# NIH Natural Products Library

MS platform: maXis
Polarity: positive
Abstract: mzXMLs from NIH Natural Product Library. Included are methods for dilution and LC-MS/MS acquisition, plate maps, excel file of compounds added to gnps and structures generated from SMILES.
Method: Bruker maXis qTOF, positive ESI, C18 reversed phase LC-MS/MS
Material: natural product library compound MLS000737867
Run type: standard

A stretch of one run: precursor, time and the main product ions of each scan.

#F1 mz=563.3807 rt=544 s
119.089 10
129.990 12
140.878 18
149.991 13
155.067 14
158.962 26
187.126 15
226.949 53
232.886 9
255.150 18
273.047 14
281.297 12
282.283 9
282.289 10
309.326 16
312.333 9
316.115 12
357.156 13
363.829 11
371.212 9
469.336 11
481.278 10
485.391 17
501.037 14
503.263 12
517.860 8
556.487 10
560.311 9
560.410 12
561.409 34
563.379 100

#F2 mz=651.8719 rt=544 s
129.990 63
135.037 31
137.143 36
155.035 32
158.966 100
175.038 33
197.070 34
226.955 66
242.927 38
243.948 40
298.274 33
304.889 60
309.207 43
309.991 33
311.284 37
315.210 34
355.886 41
364.236 34
377.099 35
403.239 31
437.205 30
542.171 44
548.375 30
591.347 34
606.730 32
607.186 37
608.275 32
608.414 87
609.421 74
610.426 46
616.421 45
634.249 34
648.426 74
649.410 33
649.417 37
649.480 32

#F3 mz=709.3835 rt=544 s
101.056 38
118.848 35
122.096 80
135.004 35
157.096 32
158.966 60
175.030 34
175.961 35
205.869 48
220.106 39
226.947 65
243.950 33
252.914 35
269.112 31
270.979 35
287.099 32
289.095 38
311.305 65
331.101 36
333.077 31
335.082 35
371.070 40
379.909 35
387.194 35
404.178 35
419.188 37
583.017 32
644.398 33
664.310 31
678.414 33
693.360 99
695.335 34
696.356 35
706.482 32
707.368 34
709.385 100

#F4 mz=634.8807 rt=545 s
97.063 14
117.099 15
140.138 14
157.983 12
158.965 80
158.999 16
159.968 16
179.138 11
225.253 16
226.952 100
227.949 15
227.970 16
233.083 16
270.236 13
270.927 15
274.859 14
291.887 11
292.905 13
294.931 12
309.269 16
310.334 14
362.908 13
364.862 14
406.907 14
423.731 15
427.875 12
460.321 13
564.383 15
567.134 14
598.916 13
604.418 12
610.677 15
631.469 14
632.040 14
632.413 14
632.615 16

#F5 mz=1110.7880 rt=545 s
129.983 24
141.058 30
158.961 41
174.935 26
216.926 47
218.073 28
226.949 100
242.930 32
270.979 22
282.149 25
294.921 48
298.929 24
314.997 23
317.965 29
331.126 25
356.054 27
362.928 41
388.210 22
390.928 29
391.282 23
415.496 22
418.939 21
430.915 77
430.977 25
457.132 22
471.100 54
472.130 25
496.920 22
498.907 37
566.884 37
567.892 28
634.874 39
728.781 27
804.830 24
808.980 25
828.851 24

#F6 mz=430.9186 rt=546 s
108.083 7
158.961 45
159.968 27
160.005 6
197.003 24
226.947 19
309.272 22
311.292 100
311.683 15
312.295 51
313.305 20
341.158 18
389.376 18
403.179 25
428.436 27
429.339 15

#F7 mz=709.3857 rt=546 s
122.096 38
155.072 41
158.962 74
162.995 28
174.126 30
191.133 38
194.228 31
226.951 86
243.020 38
265.957 32
267.091 38
270.986 31
294.932 35
297.286 30
300.968 32
310.847 31
362.927 46
371.170 71
372.164 29
379.906 31
381.137 28
383.979 30
403.163 30
440.153 37
450.844 29
472.420 32
487.318 32
538.271 30
551.288 28
627.346 32
693.358 38
693.819 29
707.397 29
707.456 29
707.493 82
709.378 100

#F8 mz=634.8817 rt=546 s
122.153 10
158.962 50
161.012 11
162.998 10
183.110 12
186.947 11
226.954 100
227.956 21
247.919 12
252.879 13
252.914 12
292.967 15
293.938 13
295.893 11
298.346 13
301.151 12
310.317 22
311.289 11
325.275 11
340.338 11
346.957 15
362.931 13
379.379 11
413.256 13
425.126 16
431.924 11
523.319 11
565.103 11
598.400 10
599.423 14
602.731 13
602.863 13
631.528 12
632.456 10
632.606 12
632.901 16

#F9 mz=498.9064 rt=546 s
127.850 19
144.930 35
158.160 37
158.964 100
184.898 21
191.860 21
226.953 52
230.919 10
255.236 9
283.274 15
292.898 23
295.308 28
319.162 23
334.074 19
349.189 26
374.398 20
381.393 30
400.745 7
445.497 11
458.359 15
471.270 28
497.284 17
497.347 23
497.395 23

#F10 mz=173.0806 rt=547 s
116.061 24
120.863 45
134.100 43
144.076 33
145.077 100
146.080 37
156.077 36
157.078 42
159.090 43
160.098 67
161.123 32
170.103 42
171.095 43

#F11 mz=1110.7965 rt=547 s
112.031 17
131.058 19
154.901 23
158.964 19
174.938 25
185.198 18
226.952 100
227.947 18
265.970 21
268.026 21
279.162 19
293.167 19
306.877 17
348.156 18
362.927 92
363.920 18
366.160 19
402.879 18
413.199 18
430.919 29
433.986 19
440.140 17
465.232 21
471.105 26
498.905 42
499.896 21
565.112 19
566.892 66
567.893 17
634.850 17
686.468 17
702.866 28
981.742 19
1042.816 19
1053.797 18
1055.723 18

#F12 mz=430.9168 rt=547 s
105.000 13
158.964 29
159.111 27
159.973 10
164.858 13
178.109 19
178.899 16
180.141 7
226.950 32
227.962 16
266.240 5
287.150 16
292.024 17
297.041 9
301.041 22
309.278 12
310.268 8
310.896 15
311.244 9
311.296 100
312.252 15
312.299 40
312.337 18
313.305 17
388.281 14
428.296 14
429.244 17
429.323 18

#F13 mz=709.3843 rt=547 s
106.956 28
129.981 27
139.150 31
158.960 32
174.949 28
189.149 34
226.950 100
226.974 27
232.907 36
242.924 32
243.027 27
243.943 54
272.088 33
284.163 28
331.149 27
371.161 31
378.968 34
392.098 29
422.880 28
441.236 28
468.410 28
472.178 33
611.338 30
631.451 33
634.395 30
641.901 36
655.320 30
670.893 31
683.447 31
693.369 54
694.366 53
695.349 36
706.497 32
707.242 28
707.441 45
709.379 31

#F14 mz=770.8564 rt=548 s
129.851 6
135.000 9
143.818 7
144.933 10
145.960 6
158.892 6
158.965 41
174.930 8
205.088 8
226.854 10
226.953 100
228.950 12
230.019 9
231.073 7
243.092 7
244.926 7
274.886 6
279.928 8
304.980 6
308.955 6
320.858 6
323.773 7
360.909 6
362.927 24
383.301 7
435.921 13
498.908 9
502.888 7
549.379 6
687.418 8
710.368 6
711.440 7
712.380 6
713.193 7
727.466 8
767.633 8

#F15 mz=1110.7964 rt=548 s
112.120 21
143.823 31
172.122 20
174.936 20
208.960 21
217.935 27
226.788 19
226.950 100
227.947 20
242.926 25
243.930 17
244.923 23
294.941 24
297.113 27
322.917 19
333.947 24
338.798 26
349.175 20
362.926 80
369.937 21
373.256 24
401.921 21
409.148 21
430.919 67
431.928 35
498.910 37
499.395 19
500.882 18
521.391 19
537.889 20
566.877 56
634.879 32
682.886 22
685.436 19
701.068 25
831.651 21

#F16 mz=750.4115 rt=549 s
653.320 6
693.351 22
694.354 16
695.349 16
696.354 8
709.382 100
710.385 54
711.382 47
712.384 20

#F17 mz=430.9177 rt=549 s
118.033 21
158.962 59
226.954 64
235.206 22
259.887 29
271.058 36
271.864 24
283.253 31
309.280 22
309.770 14
311.068 20
311.295 100
312.298 16
312.343 29
313.974 14
365.125 26
388.116 17
388.272 21
429.323 41

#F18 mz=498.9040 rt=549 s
145.076 23
158.827 22
158.966 100
159.965 25
162.939 24
174.199 11
179.055 22
184.892 25
206.078 30
226.950 22
229.023 12
229.195 25
255.236 19
349.062 14
357.257 21
365.109 18
389.898 18
405.199 17
429.190 9
496.335 22

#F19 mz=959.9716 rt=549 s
124.923 31
158.960 39
174.930 49
216.914 51
218.264 40
226.954 100
231.918 37
244.922 38
261.169 39
265.955 45
270.986 47
330.236 44
362.921 39
378.905 33
397.222 45
407.301 35
435.239 44
481.220 35
484.763 30
488.817 33
498.879 36
508.213 43
529.914 31
537.403 36
537.436 31
576.467 30
608.353 36
667.838 41
709.381 36
711.949 40
718.624 32
786.830 31
892.395 33
953.652 33
957.522 40
957.673 43

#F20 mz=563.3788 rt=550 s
145.950 17
158.965 21
216.917 22
226.952 55
230.928 15
243.070 12
281.284 32
282.276 21
283.281 16
298.913 13
310.313 12
331.221 11
335.159 25
335.826 20
357.167 14
379.246 20
433.285 17
437.971 9
446.918 28
449.138 21
462.424 17
515.385 10
555.299 16
560.310 17
560.409 16
560.456 20
560.838 23
561.359 12
561.385 20
561.401 17
563.372 100

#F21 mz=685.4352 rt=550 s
126.067 22
128.950 23
158.960 54
175.963 28
189.163 34
218.959 35
226.949 29
230.916 28
242.923 51
261.912 22
263.716 29
299.840 26
306.890 28
327.904 42
331.181 25
355.067 38
360.322 60
363.241 28
382.353 30
413.263 25
426.349 28
429.206 37
438.221 21
442.209 25
448.994 36
469.953 25
470.808 38
488.816 29
515.390 21
586.830 25
618.518 24
649.360 35
654.278 28
682.531 30
683.498 25
685.437 100

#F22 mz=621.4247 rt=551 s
108.923 20
129.990 24
158.970 27
206.890 21
226.947 21
240.958 21
243.101 26
254.048 22
271.126 18
289.160 21
301.031 29
310.317 16
311.285 21
315.049 22
316.060 29
322.931 17
323.353 22
333.074 31
334.066 19
335.063 20
340.360 19
409.268 29
436.257 24
448.379 27
450.814 15
474.767 18
491.323 29
512.921 20
521.217 22
521.880 25
552.096 20
557.595 19
578.317 17
589.335 24
619.434 22
621.418 100

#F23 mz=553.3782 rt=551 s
133.085 39
184.979 22
265.970 21
272.968 30
298.337 27
352.884 22
359.095 12
361.933 30
362.414 13
369.217 27
371.220 24
392.843 25
394.956 29
411.388 27
472.268 21
481.081 16
497.417 24
513.192 20
526.451 22
528.320 29
550.586 25
550.632 100
550.773 24
551.339 31
551.374 51
551.636 85

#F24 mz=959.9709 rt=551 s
122.924 43
158.967 48
174.128 46
226.950 77
230.946 40
243.939 43
261.889 57
280.991 36
304.142 38
332.827 57
336.921 47
362.930 39
381.039 43
395.051 33
399.984 38
402.791 46
418.862 46
442.883 37
465.210 34
468.810 37
474.772 39
492.719 34
498.892 39
514.794 36
522.818 44
524.817 42
535.357 37
605.475 48
606.769 37
657.035 40
686.572 36
770.723 34
838.788 41
846.350 100
950.569 50
957.602 34

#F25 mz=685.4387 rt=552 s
107.967 26
201.054 23
207.965 27
215.132 38
223.777 22
226.956 40
231.215 26
239.902 22
265.954 23
274.203 35
284.263 31
291.157 23
297.278 28
306.902 35
311.286 28
327.079 30
348.910 29
380.829 27
463.251 27
483.257 24
491.853 27
493.015 22
508.850 22
553.373 23
570.376 24
577.398 35
586.309 32
594.336 27
621.397 23
649.380 27
650.262 23
667.761 27
675.596 20
683.337 23
683.429 30
685.442 100

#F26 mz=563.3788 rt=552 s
122.061 55
158.968 80
158.995 45
184.900 56
210.051 35
225.890 29
226.943 88
228.103 29
231.897 41
281.294 19
282.282 44
286.287 16
288.919 46
292.912 37
348.787 24
355.210 13
357.295 33
375.793 53
379.208 36
386.087 29
445.791 32
479.227 39
488.188 41
542.637 68
542.963 40
545.447 22
553.636 18
559.882 27
560.381 15
560.824 35
561.220 37
561.357 24
563.374 100

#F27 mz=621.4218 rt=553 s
198.955 21
200.961 21
216.838 30
217.008 30
227.196 21
229.014 9
233.077 31
267.023 20
273.087 34
283.254 28
294.938 23
301.026 15
306.842 26
335.068 29
356.254 22
356.813 16
389.446 3
396.790 23
437.218 21
437.955 44
486.803 20
521.213 23
521.254 22
522.240 17
545.415 19
576.859 28
601.334 25
604.403 11
619.439 38
619.532 26
621.418 100

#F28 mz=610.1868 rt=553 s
142.944 22
147.078 40
149.049 40
180.957 43
221.043 33
238.877 22
239.166 23
239.253 23
250.190 29
252.870 22
266.998 24
268.003 32
271.097 32
281.061 33
283.040 28
283.277 45
299.062 30
300.057 45
312.287 40
334.791 26
344.958 39
355.063 100
356.066 24
356.093 50
400.967 25
401.968 23
402.847 27
419.021 27
441.971 24
475.818 31
541.661 39
567.300 33
587.650 41
600.676 23
608.506 28
608.624 38

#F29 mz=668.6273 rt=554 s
127.032 47
144.145 32
158.965 50
175.186 44
181.056 44
190.902 30
221.147 30
226.948 48
283.267 47
284.275 59
289.735 33
309.266 31
310.321 35
311.292 100
312.290 16
313.308 50
314.165 26
320.896 36
334.824 32
335.246 44
342.261 35
357.713 38
381.288 44
382.377 41
430.919 30
441.268 52
445.274 31
464.288 35
485.154 25
486.777 26
525.835 44
605.245 61
636.878 39
657.903 23
664.936 30
665.439 27

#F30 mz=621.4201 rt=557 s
158.962 36
226.959 20
264.120 26
277.953 25
289.820 29
312.153 19
317.067 36
321.184 29
337.853 31
346.757 24
386.791 27
420.917 4
424.783 4
476.099 29
478.722 12
520.731 21
557.759 18
564.322 12
596.721 21
619.404 20
621.415 100
